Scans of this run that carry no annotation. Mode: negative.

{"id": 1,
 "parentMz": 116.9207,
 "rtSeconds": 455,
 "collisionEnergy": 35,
 "mz_values": [73.0292, 99.9255, 100.9257],
 "intensity_values": [7, 100, 2]}

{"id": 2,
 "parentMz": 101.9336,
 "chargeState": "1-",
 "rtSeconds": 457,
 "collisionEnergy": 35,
 "mz_values": [54.6887, 61.2194, 61.7837, 63.3478, 80.7378],
 "intensity_values": [84, 88, 84, 100, 82]}

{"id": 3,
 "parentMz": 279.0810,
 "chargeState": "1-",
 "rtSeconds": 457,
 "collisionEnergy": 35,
 "mz_values": [56.8202, 57.5224, 58.1119, 59.3035, 59.7578, 87.7091, 109.2154, 118.7412, 154.3868, 164.0712, 173.5355, 173.5451, 180.5516, 194.0457],
 "intensity_values": [8, 10, 9, 9, 10, 10, 9, 10, 11, 12, 100, 37, 13, 13]}

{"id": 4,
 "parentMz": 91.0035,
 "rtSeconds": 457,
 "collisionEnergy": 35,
 "mz_values": [53.3941, 53.9022, 56.0714, 64.0118, 84.5303],
 "intensity_values": [95, 98, 98, 100, 96]}

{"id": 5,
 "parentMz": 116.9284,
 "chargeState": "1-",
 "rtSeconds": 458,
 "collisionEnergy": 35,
 "mz_values": [73.0292, 99.9255, 100.9257, 116.9282],
 "intensity_values": [4, 100, 3, 76]}

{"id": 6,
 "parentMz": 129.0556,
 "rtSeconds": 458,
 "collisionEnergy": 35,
 "mz_values": [61.9230, 76.9583, 83.0501, 97.9311, 98.9388, 129.0559],
 "intensity_values": [6, 6, 6, 8, 100, 9]}

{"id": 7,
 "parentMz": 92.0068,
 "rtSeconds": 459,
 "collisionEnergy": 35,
 "mz_values": [64.9318, 67.2291, 78.9253],
 "intensity_values": [100, 100, 93]}

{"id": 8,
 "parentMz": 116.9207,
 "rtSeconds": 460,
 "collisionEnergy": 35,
 "mz_values": [73.0292, 99.9255, 100.9258],
 "intensity_values": [6, 100, 2]}

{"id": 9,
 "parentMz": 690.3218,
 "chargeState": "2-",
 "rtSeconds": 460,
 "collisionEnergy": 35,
 "mz_values": [98.0244, 127.0510, 128.0349, 145.6100, 167.0457, 169.1346, 173.5340, 173.5430, 180.8187, 184.0733, 213.1246, 286.4397, 339.2985, 627.1501],
 "intensity_values": [31, 57, 49, 30, 32, 33, 52, 81, 31, 32, 100, 31, 31, 33]}

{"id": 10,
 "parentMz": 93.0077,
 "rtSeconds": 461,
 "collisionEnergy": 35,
 "mz_values": [52.3256, 52.3453, 52.7213, 60.7525, 67.8671, 75.3598, 77.6887, 81.9283],
 "intensity_values": [78, 95, 83, 87, 100, 86, 93, 77]}

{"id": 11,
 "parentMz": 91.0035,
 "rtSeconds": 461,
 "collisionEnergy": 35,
 "mz_values": [50.6190, 55.3977, 55.5701, 59.2464, 61.8230, 63.9851, 67.0869, 70.8126, 89.0783],
 "intensity_values": [70, 66, 64, 59, 100, 67, 66, 61, 72]}

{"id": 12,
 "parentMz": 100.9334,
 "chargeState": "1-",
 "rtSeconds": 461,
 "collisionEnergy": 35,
 "mz_values": [52.6223, 54.0811, 60.3573, 68.7303, 88.8516, 90.7566, 100.9334],
 "intensity_values": [26, 27, 24, 29, 26, 28, 100]}

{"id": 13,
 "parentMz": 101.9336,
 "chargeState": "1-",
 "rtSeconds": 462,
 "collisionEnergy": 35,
 "mz_values": [52.8479, 53.6048, 62.0776, 82.3769, 96.3993],
 "intensity_values": [89, 79, 99, 100, 91]}

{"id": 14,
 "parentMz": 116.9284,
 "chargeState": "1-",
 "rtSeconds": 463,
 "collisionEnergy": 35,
 "mz_values": [73.0291, 99.9255, 100.9256, 116.9282],
 "intensity_values": [5, 100, 3, 80]}

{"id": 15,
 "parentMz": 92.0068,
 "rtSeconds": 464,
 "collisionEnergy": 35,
 "mz_values": [52.4262, 54.2765, 56.5368, 61.8884, 68.9184, 71.6173, 76.2139, 84.5653, 85.4004],
 "intensity_values": [86, 86, 100, 91, 96, 88, 83, 91, 83]}

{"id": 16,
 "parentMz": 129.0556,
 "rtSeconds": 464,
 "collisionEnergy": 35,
 "mz_values": [61.9880, 67.0395, 85.0292, 97.9310, 98.9388, 125.9920],
 "intensity_values": [10, 6, 10, 10, 100, 6]}

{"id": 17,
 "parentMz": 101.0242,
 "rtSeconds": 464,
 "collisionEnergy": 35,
 "mz_values": [57.0344, 83.9305],
 "intensity_values": [100, 100]}

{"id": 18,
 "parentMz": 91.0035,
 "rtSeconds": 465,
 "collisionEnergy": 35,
 "mz_values": [54.0118, 58.0336, 72.0846, 75.8918, 88.0016],
 "intensity_values": [74, 76, 81, 77, 100]}

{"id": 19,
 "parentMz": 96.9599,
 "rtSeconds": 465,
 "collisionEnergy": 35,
 "mz_values": [50.0647, 73.9158, 78.9587, 79.9571, 96.9598],
 "intensity_values": [1, 1, 31, 51, 100]}

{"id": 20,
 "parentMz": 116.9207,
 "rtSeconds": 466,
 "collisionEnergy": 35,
 "mz_values": [73.0292, 99.9255],
 "intensity_values": [5, 100]}

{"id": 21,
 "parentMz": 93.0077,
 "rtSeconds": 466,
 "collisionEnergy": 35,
 "mz_values": [60.4706, 63.3762, 63.5822, 64.5868, 67.4899, 82.2648, 84.5594, 89.0228],
 "intensity_values": [100, 88, 89, 91, 87, 85, 98, 91]}

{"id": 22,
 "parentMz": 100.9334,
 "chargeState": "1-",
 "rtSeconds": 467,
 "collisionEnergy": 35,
 "mz_values": [56.4114, 56.6639, 60.5324, 63.6860, 83.9307, 100.9335],
 "intensity_values": [29, 32, 27, 27, 47, 100]}

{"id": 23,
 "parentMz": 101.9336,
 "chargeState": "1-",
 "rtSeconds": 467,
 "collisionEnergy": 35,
 "mz_values": [51.1348, 52.1912, 52.9246, 54.5028, 56.8603, 65.9164, 66.6375, 69.6263, 91.3184, 93.0494, 97.6220],
 "intensity_values": [100, 88, 86, 97, 98, 91, 82, 97, 85, 85, 86]}

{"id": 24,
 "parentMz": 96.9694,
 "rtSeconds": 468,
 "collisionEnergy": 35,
 "mz_values": [78.9587, 79.9571, 82.9179],
 "intensity_values": [72, 100, 3]}

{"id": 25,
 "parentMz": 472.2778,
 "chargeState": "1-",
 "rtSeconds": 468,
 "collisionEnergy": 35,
 "mz_values": [84.8707, 130.0869, 228.1714, 472.2776],
 "intensity_values": [39, 100, 44, 72]}

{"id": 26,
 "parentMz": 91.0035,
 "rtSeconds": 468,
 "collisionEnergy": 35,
 "mz_values": [52.0840, 62.3390, 68.1968, 77.1941, 85.5519],
 "intensity_values": [95, 93, 100, 92, 92]}

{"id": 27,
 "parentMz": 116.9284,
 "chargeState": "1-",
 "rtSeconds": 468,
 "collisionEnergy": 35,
 "mz_values": [73.0291, 99.9255, 100.9256, 116.9282],
 "intensity_values": [6, 100, 2, 81]}

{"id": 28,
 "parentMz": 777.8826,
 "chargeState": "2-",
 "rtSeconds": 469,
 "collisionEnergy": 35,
 "mz_values": [73.0405, 88.0401, 96.0089, 103.0511, 110.0245, 151.0876, 173.5380, 205.0981, 231.1248, 285.1355, 314.2198, 411.2354, 587.2954, 687.3456],
 "intensity_values": [44, 100, 31, 96, 26, 38, 43, 35, 78, 29, 28, 27, 44, 21]}

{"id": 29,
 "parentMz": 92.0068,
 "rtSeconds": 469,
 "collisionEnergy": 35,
 "mz_values": [50.9424, 52.9015, 54.0627, 57.8997, 57.9962, 60.0655, 63.9022, 67.9939, 69.8979, 72.0133, 72.0201, 73.0891, 86.0158, 88.0807],
 "intensity_values": [78, 91, 73, 75, 79, 71, 87, 100, 73, 87, 81, 88, 73, 86]}

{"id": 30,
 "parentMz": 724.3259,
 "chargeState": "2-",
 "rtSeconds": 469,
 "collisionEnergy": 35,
 "mz_values": [73.0404, 96.0088, 113.0717, 115.0510, 128.0350, 145.0616, 164.0714, 180.1027, 181.0979, 224.1402, 240.1351, 277.1670, 339.1671, 403.1985],
 "intensity_values": [20, 18, 22, 100, 14, 27, 34, 13, 36, 17, 12, 11, 26, 17]}

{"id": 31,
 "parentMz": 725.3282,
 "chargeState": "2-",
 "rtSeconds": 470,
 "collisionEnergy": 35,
 "mz_values": [73.0404, 96.0088, 97.0404, 113.0718, 115.0510, 128.0350, 145.0616, 164.0714, 180.1028, 181.0979, 222.1245, 224.1401, 339.1672, 403.1980],
 "intensity_values": [21, 17, 11, 21, 100, 11, 22, 32, 9, 31, 9, 13, 19, 12]}

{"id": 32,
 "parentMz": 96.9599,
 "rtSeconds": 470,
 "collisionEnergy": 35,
 "mz_values": [58.9334, 78.9588, 79.9571, 83.9936, 96.9598],
 "intensity_values": [1, 28, 46, 1, 100]}

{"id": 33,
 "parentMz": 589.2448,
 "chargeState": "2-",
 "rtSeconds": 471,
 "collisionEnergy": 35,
 "mz_values": [113.0355, 116.0502, 126.0197, 127.0510, 128.0351, 138.0567, 155.9944, 163.0401, 173.5341, 173.5438, 180.0665, 184.0723, 477.1773, 617.1836],
 "intensity_values": [10, 12, 12, 30, 40, 10, 10, 16, 100, 84, 35, 13, 11, 11]}

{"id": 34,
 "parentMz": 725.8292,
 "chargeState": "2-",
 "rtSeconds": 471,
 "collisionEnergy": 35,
 "mz_values": [73.0404, 96.0087, 113.0718, 115.0509, 127.0512, 128.0348, 145.0617, 164.0714, 165.0751, 173.5372, 181.0979, 224.1403, 238.1195, 339.1678],
 "intensity_values": [22, 17, 19, 100, 10, 16, 25, 27, 10, 21, 26, 11, 9, 11]}

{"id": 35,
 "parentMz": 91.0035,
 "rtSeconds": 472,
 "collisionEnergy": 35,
 "mz_values": [51.0573, 51.4645, 52.5117, 70.0473, 82.9899],
 "intensity_values": [77, 84, 83, 100, 83]}

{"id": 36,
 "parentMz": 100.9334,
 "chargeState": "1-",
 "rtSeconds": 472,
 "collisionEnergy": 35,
 "mz_values": [57.0341, 83.9306, 100.9334],
 "intensity_values": [28, 49, 100]}

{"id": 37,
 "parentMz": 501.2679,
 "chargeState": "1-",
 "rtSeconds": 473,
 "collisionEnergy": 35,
 "mz_values": [113.0353, 123.9201, 128.0352, 128.0464, 130.0870, 143.1186, 169.0735, 187.0835, 254.8367, 288.2569, 313.2234, 338.1518, 437.2031, 501.2670],
 "intensity_values": [20, 16, 33, 19, 41, 21, 35, 35, 17, 16, 16, 21, 22, 100]}

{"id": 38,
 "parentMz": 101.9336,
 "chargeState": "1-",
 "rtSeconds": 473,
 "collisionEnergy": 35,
 "mz_values": [53.5246, 54.5191, 55.5180, 57.5160, 60.2488, 65.8535, 66.1936, 69.5429, 70.8681, 73.2881, 76.4804, 94.4011],
 "intensity_values": [87, 76, 90, 86, 81, 91, 95, 85, 100, 90, 84, 98]}

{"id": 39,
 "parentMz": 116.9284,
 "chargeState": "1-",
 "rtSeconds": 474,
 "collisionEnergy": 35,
 "mz_values": [73.0292, 99.9255, 100.9256, 116.9282],
 "intensity_values": [5, 100, 2, 81]}

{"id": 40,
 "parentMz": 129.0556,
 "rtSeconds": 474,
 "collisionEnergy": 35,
 "mz_values": [85.0291, 97.9311, 98.8989, 98.9389, 122.0688],
 "intensity_values": [9, 5, 5, 100, 5]}

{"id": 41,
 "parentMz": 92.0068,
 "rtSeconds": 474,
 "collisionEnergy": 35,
 "mz_values": [50.0638, 51.9018, 54.8694, 63.1353, 72.7689, 75.8681, 79.6726, 86.9547, 87.6614],
 "intensity_values": [86, 84, 100, 93, 91, 85, 93, 98, 83]}

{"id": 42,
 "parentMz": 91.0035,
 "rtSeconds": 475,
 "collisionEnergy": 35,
 "mz_values": [54.0799, 57.5781, 61.3462, 63.6647],
 "intensity_values": [100, 97, 97, 82]}

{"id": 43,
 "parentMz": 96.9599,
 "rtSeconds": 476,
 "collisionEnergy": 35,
 "mz_values": [62.0828, 78.9588, 79.9571, 96.9598],
 "intensity_values": [1, 30, 47, 100]}

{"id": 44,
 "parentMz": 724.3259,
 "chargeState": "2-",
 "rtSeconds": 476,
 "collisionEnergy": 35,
 "mz_values": [73.0406, 96.0088, 113.0717, 115.0509, 127.0510, 128.0351, 145.0616, 147.0450, 164.0717, 173.5350, 173.5445, 181.0981, 222.1248, 339.1669],
 "intensity_values": [35, 15, 28, 100, 11, 18, 22, 11, 25, 45, 21, 31, 11, 12]}

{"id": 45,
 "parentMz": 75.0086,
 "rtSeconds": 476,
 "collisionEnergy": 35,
 "mz_values": [63.4733, 75.0084],
 "intensity_values": [12, 100]}

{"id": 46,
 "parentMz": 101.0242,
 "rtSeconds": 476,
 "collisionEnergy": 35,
 "mz_values": [51.9539, 73.0868, 83.9306],
 "intensity_values": [72, 59, 100]}

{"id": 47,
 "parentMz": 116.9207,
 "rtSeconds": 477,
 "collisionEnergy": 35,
 "mz_values": [73.0292, 99.9255, 100.9257],
 "intensity_values": [5, 100, 3]}

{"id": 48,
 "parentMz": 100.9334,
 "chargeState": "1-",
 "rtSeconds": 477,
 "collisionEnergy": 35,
 "mz_values": [83.9307, 95.8664, 100.9334],
 "intensity_values": [48, 33, 100]}

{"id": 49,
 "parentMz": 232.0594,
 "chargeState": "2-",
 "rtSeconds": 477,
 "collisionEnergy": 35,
 "mz_values": [79.9571, 80.9650, 96.9598, 118.8399, 142.9441, 171.6093, 173.5334, 173.5429, 175.9414, 187.9412, 195.2888, 232.0594, 367.1583, 384.3024],
 "intensity_values": [25, 3, 100, 3, 4, 3, 10, 16, 4, 4, 3, 6, 14, 3]}

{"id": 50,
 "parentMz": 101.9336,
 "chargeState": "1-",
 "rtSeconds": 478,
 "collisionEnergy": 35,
 "mz_values": [51.6772, 57.6194, 61.2795, 62.3229, 64.7812, 76.7575, 93.6608],
 "intensity_values": [100, 77, 95, 90, 87, 95, 97]}

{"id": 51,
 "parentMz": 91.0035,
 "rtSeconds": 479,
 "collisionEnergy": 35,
 "mz_values": [51.1126],
 "intensity_values": [100]}

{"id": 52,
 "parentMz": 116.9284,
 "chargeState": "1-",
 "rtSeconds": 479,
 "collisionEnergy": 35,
 "mz_values": [73.0292, 99.9255, 100.9257, 116.9282],
 "intensity_values": [6, 100, 2, 78]}

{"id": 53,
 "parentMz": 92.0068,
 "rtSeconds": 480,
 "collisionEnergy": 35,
 "mz_values": [68.6726, 72.3276],
 "intensity_values": [87, 100]}

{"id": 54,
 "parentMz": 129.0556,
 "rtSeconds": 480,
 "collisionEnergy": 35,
 "mz_values": [56.9204, 61.9234, 61.9881, 63.8949, 72.0527, 85.0291, 97.9311, 98.9389, 113.9868, 125.0959],
 "intensity_values": [5, 5, 5, 5, 5, 7, 5, 100, 5, 5]}

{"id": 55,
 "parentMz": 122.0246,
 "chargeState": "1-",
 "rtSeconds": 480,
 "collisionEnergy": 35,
 "mz_values": [92.0266, 94.0297, 122.0246],
 "intensity_values": [47, 100, 55]}

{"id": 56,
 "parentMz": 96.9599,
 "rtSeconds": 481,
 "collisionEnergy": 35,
 "mz_values": [51.4171, 54.6343, 56.6075, 61.2112, 70.5406, 71.2218, 78.9588, 79.6114, 79.9571, 96.9598],
 "intensity_values": [1, 1, 2, 1, 1, 1, 28, 2, 43, 100]}

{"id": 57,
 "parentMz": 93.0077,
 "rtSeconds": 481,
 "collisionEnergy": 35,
 "mz_values": [60.5965, 61.6867, 71.8973, 72.8340, 75.2010, 82.7571, 85.4427, 86.8792, 91.1356, 91.2621],
 "intensity_values": [100, 81, 78, 72, 86, 78, 96, 75, 70, 97]}

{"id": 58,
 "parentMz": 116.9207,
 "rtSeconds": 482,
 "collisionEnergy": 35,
 "mz_values": [73.0292, 99.9255],
 "intensity_values": [5, 100]}

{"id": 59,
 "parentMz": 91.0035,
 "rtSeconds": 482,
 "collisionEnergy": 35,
 "mz_values": [61.3765, 62.0300, 67.5468, 77.1185],
 "intensity_values": [91, 84, 94, 100]}

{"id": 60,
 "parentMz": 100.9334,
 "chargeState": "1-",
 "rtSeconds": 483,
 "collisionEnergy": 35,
 "mz_values": [52.0540, 66.0485, 70.8980, 83.9307, 94.1194, 100.9334],
 "intensity_values": [34, 28, 36, 69, 33, 100]}

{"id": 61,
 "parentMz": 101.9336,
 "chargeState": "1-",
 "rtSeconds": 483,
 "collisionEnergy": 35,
 "mz_values": [57.8739, 81.9101, 90.7456, 93.6360],
 "intensity_values": [92, 100, 92, 82]}

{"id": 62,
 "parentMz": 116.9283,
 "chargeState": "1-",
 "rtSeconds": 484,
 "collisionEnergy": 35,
 "mz_values": [73.0292, 99.9255, 100.9257, 116.9282],
 "intensity_values": [5, 100, 3, 81]}

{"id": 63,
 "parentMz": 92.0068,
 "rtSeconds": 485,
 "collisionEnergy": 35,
 "mz_values": [56.8078, 58.0359, 60.3306, 61.2171, 62.4412, 64.7146, 67.5577, 81.8407, 82.4361, 84.3545],
 "intensity_values": [90, 93, 91, 85, 95, 97, 100, 89, 87, 100]}

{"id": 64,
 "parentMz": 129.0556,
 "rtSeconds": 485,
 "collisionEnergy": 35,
 "mz_values": [54.0173, 77.9804, 79.1055, 84.9850, 85.0292, 97.9310, 98.9388, 101.0246, 105.1428],
 "intensity_values": [5, 4, 4, 8, 6, 7, 100, 5, 5]}

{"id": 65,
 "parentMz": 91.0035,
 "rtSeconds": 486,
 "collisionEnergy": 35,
 "mz_values": [51.8394, 53.7949, 63.0632, 64.5916, 75.0789],
 "intensity_values": [91, 82, 100, 100, 92]}

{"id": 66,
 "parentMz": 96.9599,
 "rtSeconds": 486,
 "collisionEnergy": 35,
 "mz_values": [54.9016, 78.9588, 79.9571, 96.9598],
 "intensity_values": [2, 35, 49, 100]}

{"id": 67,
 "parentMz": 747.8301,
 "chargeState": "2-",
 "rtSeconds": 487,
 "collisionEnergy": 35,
 "mz_values": [96.0089, 110.0246, 127.0511, 128.0350, 137.0719, 147.0448, 164.0716, 167.0464, 173.5418, 198.0883, 203.0939, 247.0843, 265.1310, 283.1407],
 "intensity_values": [45, 29, 88, 81, 27, 33, 95, 58, 67, 46, 87, 29, 80, 100]}

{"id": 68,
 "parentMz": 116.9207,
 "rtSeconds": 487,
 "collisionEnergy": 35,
 "mz_values": [73.0293, 99.9255, 100.9257],
 "intensity_values": [6, 100, 2]}

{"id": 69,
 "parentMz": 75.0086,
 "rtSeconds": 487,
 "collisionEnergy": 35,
 "mz_values": [59.2710, 61.2989, 67.6667, 71.7333, 75.0085],
 "intensity_values": [13, 14, 12, 14, 100]}

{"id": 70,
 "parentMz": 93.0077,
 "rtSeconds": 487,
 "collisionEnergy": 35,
 "mz_values": [52.6343, 53.0493, 53.1345, 56.9119, 59.6810, 60.2099, 61.9181, 63.6143, 65.8014, 67.1235, 68.3204, 79.3402],
 "intensity_values": [91, 82, 96, 82, 84, 71, 91, 77, 100, 80, 84, 81]}

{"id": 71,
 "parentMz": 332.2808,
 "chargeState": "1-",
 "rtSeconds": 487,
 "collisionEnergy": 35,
 "mz_values": [78.2494, 86.1905, 96.1454, 153.9420, 162.4214, 170.4584, 173.5337, 173.5433, 208.1139],
 "intensity_values": [30, 24, 25, 24, 25, 25, 83, 100, 25]}

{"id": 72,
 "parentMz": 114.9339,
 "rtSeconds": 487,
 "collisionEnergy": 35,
 "mz_values": [50.0758, 79.9837, 97.9312, 114.9339],
 "intensity_values": [12, 13, 100, 70]}

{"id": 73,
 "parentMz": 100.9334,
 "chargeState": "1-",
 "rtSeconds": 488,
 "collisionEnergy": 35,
 "mz_values": [75.9110, 83.9306, 100.9334],
 "intensity_values": [26, 39, 100]}

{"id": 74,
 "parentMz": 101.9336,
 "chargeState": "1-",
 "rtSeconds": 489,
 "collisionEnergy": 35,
 "mz_values": [52.2670, 57.2107, 59.2939, 62.4223, 66.9225, 67.7556, 73.1962, 76.8501, 91.4971, 93.2767],
 "intensity_values": [86, 100, 95, 82, 84, 83, 80, 86, 85, 88]}

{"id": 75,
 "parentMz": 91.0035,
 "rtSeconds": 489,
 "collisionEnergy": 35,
 "mz_values": [57.4033, 73.7629, 74.3147, 75.1560],
 "intensity_values": [92, 98, 100, 98]}

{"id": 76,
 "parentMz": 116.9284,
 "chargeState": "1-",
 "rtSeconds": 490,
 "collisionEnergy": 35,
 "mz_values": [73.0292, 99.9255, 100.9257, 116.9282],
 "intensity_values": [6, 100, 3, 76]}

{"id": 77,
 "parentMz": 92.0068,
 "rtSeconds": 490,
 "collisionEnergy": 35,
 "mz_values": [54.3112, 63.2448, 76.5374, 77.2927],
 "intensity_values": [75, 95, 87, 100]}

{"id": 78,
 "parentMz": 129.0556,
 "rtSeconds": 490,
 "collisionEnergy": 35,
 "mz_values": [85.0293, 97.9311, 98.9389],
 "intensity_values": [6, 9, 100]}

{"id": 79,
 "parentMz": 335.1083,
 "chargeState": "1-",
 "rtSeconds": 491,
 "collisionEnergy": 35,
 "mz_values": [56.8162, 63.5910, 67.6259, 71.7550, 163.5831, 168.4558, 173.5356, 173.5452, 208.2717, 261.8900, 277.3996, 281.5187, 324.0025, 330.5935],
 "intensity_values": [9, 10, 11, 10, 10, 10, 100, 36, 10, 25, 12, 10, 10, 11]}

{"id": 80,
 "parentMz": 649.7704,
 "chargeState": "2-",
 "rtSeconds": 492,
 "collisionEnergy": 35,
 "mz_values": [78.9587, 96.0088, 113.0353, 152.9955, 164.0714, 171.0061, 172.1088, 173.5420, 214.0484, 221.0932, 320.1612, 400.1508, 417.1777, 418.1803],
 "intensity_values": [100, 30, 22, 40, 36, 50, 26, 10, 22, 10, 11, 32, 99, 13]}

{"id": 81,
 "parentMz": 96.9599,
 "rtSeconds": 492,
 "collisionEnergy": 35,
 "mz_values": [73.0304, 78.9588, 79.9571, 96.9598],
 "intensity_values": [2, 31, 51, 100]}

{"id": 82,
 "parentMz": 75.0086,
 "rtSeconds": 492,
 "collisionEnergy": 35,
 "mz_values": [52.4181, 62.4567, 67.9171, 70.1623, 71.2279, 75.0084],
 "intensity_values": [11, 10, 9, 11, 12, 100]}

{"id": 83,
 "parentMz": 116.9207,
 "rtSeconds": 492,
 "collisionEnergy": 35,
 "mz_values": [73.0292, 99.9255, 100.9257],
 "intensity_values": [4, 100, 4]}

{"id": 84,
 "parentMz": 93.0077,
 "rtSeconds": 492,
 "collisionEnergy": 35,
 "mz_values": [50.7148, 50.7813, 51.8040, 53.4234, 57.0154, 58.1784, 58.7597, 63.5430, 64.4483, 65.2360, 65.7220, 70.8967, 83.3598, 87.1722],
 "intensity_values": [91, 83, 80, 81, 80, 84, 83, 69, 78, 74, 75, 87, 78, 100]}

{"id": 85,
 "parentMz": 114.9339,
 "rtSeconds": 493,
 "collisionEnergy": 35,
 "mz_values": [56.1742, 58.8825, 59.0137, 66.7228, 76.5080, 97.9311, 114.9338],
 "intensity_values": [16, 13, 17, 16, 13, 100, 66]}

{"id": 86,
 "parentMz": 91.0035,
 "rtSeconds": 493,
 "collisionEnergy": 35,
 "mz_values": [60.1233, 65.2517, 82.9547],
 "intensity_values": [82, 92, 100]}

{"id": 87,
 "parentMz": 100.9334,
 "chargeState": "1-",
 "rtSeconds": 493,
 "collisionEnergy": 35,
 "mz_values": [77.9038, 83.9306, 85.9841, 100.9333],
 "intensity_values": [21, 45, 20, 100]}

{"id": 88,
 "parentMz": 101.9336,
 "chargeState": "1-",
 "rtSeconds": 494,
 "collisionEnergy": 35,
 "mz_values": [55.0135, 59.3357, 73.1513, 86.9848, 94.2978, 94.7761],
 "intensity_values": [91, 87, 88, 92, 99, 100]}

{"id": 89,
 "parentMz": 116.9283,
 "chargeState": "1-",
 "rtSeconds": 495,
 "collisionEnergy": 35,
 "mz_values": [73.0292, 99.9255, 100.9256, 116.9282],
 "intensity_values": [6, 100, 3, 80]}

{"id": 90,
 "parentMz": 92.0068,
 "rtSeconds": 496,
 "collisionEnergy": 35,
 "mz_values": [58.7455, 58.9332, 62.9237, 63.7234],
 "intensity_values": [82, 95, 84, 100]}

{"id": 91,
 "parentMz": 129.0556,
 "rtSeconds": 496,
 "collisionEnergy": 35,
 "mz_values": [51.9367, 61.9881, 62.0790, 77.9322, 81.8910, 84.9015, 84.9848, 89.1202, 91.0804, 97.9312, 98.9389, 101.0237, 102.9922],
 "intensity_values": [4, 6, 4, 4, 5, 4, 4, 4, 5, 10, 100, 6, 5]}

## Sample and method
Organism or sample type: Homo sapiens
MS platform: Thermo Fusion Tribrid Orbitrap
Study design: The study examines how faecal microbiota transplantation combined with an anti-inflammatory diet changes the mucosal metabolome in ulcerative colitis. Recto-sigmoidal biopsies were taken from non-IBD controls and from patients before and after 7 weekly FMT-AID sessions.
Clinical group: ulcerative colitis
Treatment: after FMT-AID
Material: colon biopsy
Sample: chromatography: Reversed phase; ACQUITY UPLC CSH C18 (100 x 1 mm, 1.7 um); factor: Post-FMT
Data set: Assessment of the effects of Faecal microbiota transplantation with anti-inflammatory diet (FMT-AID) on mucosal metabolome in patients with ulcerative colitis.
